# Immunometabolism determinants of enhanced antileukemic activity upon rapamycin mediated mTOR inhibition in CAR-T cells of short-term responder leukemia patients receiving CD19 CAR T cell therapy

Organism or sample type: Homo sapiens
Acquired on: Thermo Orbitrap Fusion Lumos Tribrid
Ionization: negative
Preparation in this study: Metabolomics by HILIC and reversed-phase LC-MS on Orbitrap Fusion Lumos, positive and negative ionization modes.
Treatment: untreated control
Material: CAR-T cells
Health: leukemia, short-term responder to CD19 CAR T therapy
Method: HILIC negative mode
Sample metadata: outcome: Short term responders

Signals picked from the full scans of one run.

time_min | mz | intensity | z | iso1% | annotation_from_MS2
4.76 | 122.0841 | 3.8e6 | - | - |
4.78 | 102.0098 | 6.7e5 | 1 | 6 |
4.79 | 155.0018 | 1.4e6 | - | - |
4.84 | 155.0018 | 1.4e6 | - | - |
4.87 | 122.0841 | 4.0e6 | - | - |
4.90 | 122.9758 | 1.1e7 | - | - | C2H3O4S-
4.90 | 116.9286 | 6.2e6 | - | - |
4.91 | 155.0018 | 1.4e6 | - | - |
4.92 | 158.9391 | 7.2e6 | - | - |
5.00 | 122.0841 | 4.3e6 | - | - |
5.01 | 181.0718 | 6.8e5 | - | - |
5.02 | 116.9287 | 5.9e6 | - | - |
5.09 | 122.0840 | 4.5e6 | - | - |
5.09 | 155.0018 | 1.3e6 | - | - |
5.11 | 94.9808 | 1.1e6 | - | - | CH3O3S-
5.22 | 155.0018 | 1.3e6 | - | - |
5.23 | 178.0510 | 2.2e6 | 1 | 9 | 4-Acetamidobenzoic acid, C9H9NO3 [M-H]-
5.25 | 112.9857 | 1.1e7 | - | - | C2F3O2-
5.41 | 112.0517 | 8.0e5 | 1 | 5 |
5.43 | 122.9757 | 1.6e7 | - | - | C2H3O4S-
5.44 | 119.0170 | 7.9e5 | - | - |
5.46 | 124.9715 | 7.6e5 | - | - |
5.53 | 722.5141 | 7.1e5 | - | - | C41H74NO7P [M-H]-
5.54 | 115.0401 | 5.8e5 | - | - |
5.55 | 155.0018 | 1.2e6 | - | - |
5.58 | 122.0841 | 8.7e6 | - | - |
5.67 | 94.9808 | 1.2e6 | - | - | CH3O3S-
5.67 | 79.9574 | 9.9e5 | - | - |
5.68 | 135.0313 | 4.0e6 | 1 | 6 | C5H3N4O-
5.82 | 140.9863 | 7.4e5 | - | - | C2H5O5S-
5.89 | 766.5405 | 5.9e5 | 1 | 47 |
5.96 | 158.9391 | 6.0e6 | - | - |
6.15 | 155.0018 | 1.5e6 | - | - |
6.16 | 141.0169 | 1.3e6 | - | - |
6.19 | 112.9856 | 1.1e7 | - | - | C2F3O2-
6.24 | 87.0088 | 2.9e6 | - | - | C3H3O3-
6.26 | 155.0018 | 1.5e6 | - | - |
6.33 | 141.0169 | 1.3e6 | - | - |
6.34 | 112.9857 | 1.1e7 | - | - | C2F3O2-
6.36 | 87.0088 | 3.8e6 | - | - | C3H3O3-
6.37 | 141.0170 | 1.4e6 | - | - |
6.41 | 141.0170 | 1.4e6 | - | - |
6.41 | 122.0840 | 1.1e6 | - | - |
6.44 | 87.0088 | 4.4e6 | - | - | C3H3O3-
6.53 | 155.0018 | 1.5e6 | - | - |
6.53 | 141.0170 | 1.4e6 | - | - |
6.54 | 158.9391 | 5.8e6 | - | - |
6.57 | 87.0089 | 5.4e6 | - | - | C3H3O3-
6.60 | 87.0088 | 5.6e6 | 1 | 3 | C3H3O3-
6.61 | 112.9856 | 1.1e7 | - | - | C2F3O2-
6.61 | 116.9285 | 5.8e6 | - | - |
6.61 | 85.0044 | 1.9e6 | - | - | C2HN2O2-
6.61 | 102.0098 | 1.5e6 | - | - |
6.61 | 93.0095 | 8.7e5 | - | - | C4HN2O-
6.63 | 87.0088 | 5.2e6 | 1 | 4 | C3H3O3-
6.69 | 87.0088 | 4.8e6 | - | - | C3H3O3-
6.69 | 155.0018 | 1.6e6 | - | - |
6.72 | 141.0170 | 1.5e6 | - | - |
6.76 | 294.1792 | 6.5e5 | - | - |
6.78 | 141.0170 | 1.5e6 | - | - |
6.84 | 155.0018 | 1.6e6 | - | - |
6.88 | 158.9391 | 4.6e6 | - | - |
6.88 | 155.0018 | 1.7e6 | - | - |
6.88 | 141.0171 | 1.6e6 | - | - |
6.89 | 122.9758 | 4.5e6 | - | - | C2H3O4S-
6.94 | 141.0170 | 1.7e6 | - | - |
6.97 | 87.0088 | 3.9e6 | - | - | C3H3O3-
6.97 | 236.1055 | 7.2e5 | - | - |
6.97 | 221.1547 | 6.9e5 | - | - | C14H21O2-
6.97 | 260.0710 | 6.5e5 | - | - | C9H14N3O4S-
7.01 | 119.0170 | 1.2e6 | - | - |
7.05 | 141.0170 | 1.7e6 | - | - |
7.07 | 87.0087 | 3.6e6 | - | - | C3H3O3-
7.08 | 87.0088 | 3.6e6 | - | - | C3H3O3-
7.10 | 117.0193 | 6.6e5 | - | - |
7.13 | 73.0295 | 8.7e5 | - | - |
7.21 | 141.0170 | 1.5e6 | - | - |
7.25 | 87.0090 | 2.7e6 | - | - | C3H3O3-
7.26 | 122.9757 | 2.5e6 | - | - | C2H3O4S-
7.26 | 155.0018 | 1.4e6 | - | - |
7.35 | 240.9697 | 7.4e5 | - | - |
7.36 | 217.0030 | 1.9e6 | - | - |
7.36 | 234.9759 | 1.0e6 | 1 | 6 |
7.41 | 141.0170 | 1.3e6 | - | - |
7.53 | 141.0170 | 1.3e6 | - | - |
7.66 | 157.0367 | 2.8e6 | - | - | Allantoin, C4H6N4O3 [M-H]-
7.90 | 112.9856 | 4.5e6 | - | - | C2F3O2-
8.02 | 151.0261 | 1.6e6 | 1 | 5 |
8.06 | 761.5826 | 7.9e5 | 1 | 43 |
8.06 | 193.0700 | 6.6e5 | 1 | 9 |
8.13 | 141.0170 | 8.3e5 | - | - |
8.21 | 141.0170 | 8.1e5 | - | - |
8.25 | 124.9914 | 4.4e6 | - | - |
8.31 | 124.9914 | 4.7e6 | 1 | 2 |
8.42 | 158.9391 | 1.2e6 | - | - |
8.43 | 141.0169 | 8.6e5 | - | - |
8.51 | 158.9391 | 1.5e6 | - | - |
8.54 | 116.9286 | 2.3e6 | - | - |
8.54 | 267.0734 | 1.3e6 | 1 | 10 |
8.54 | 152.0023 | 7.0e5 | 1 | 3 | C3H6NO4S-
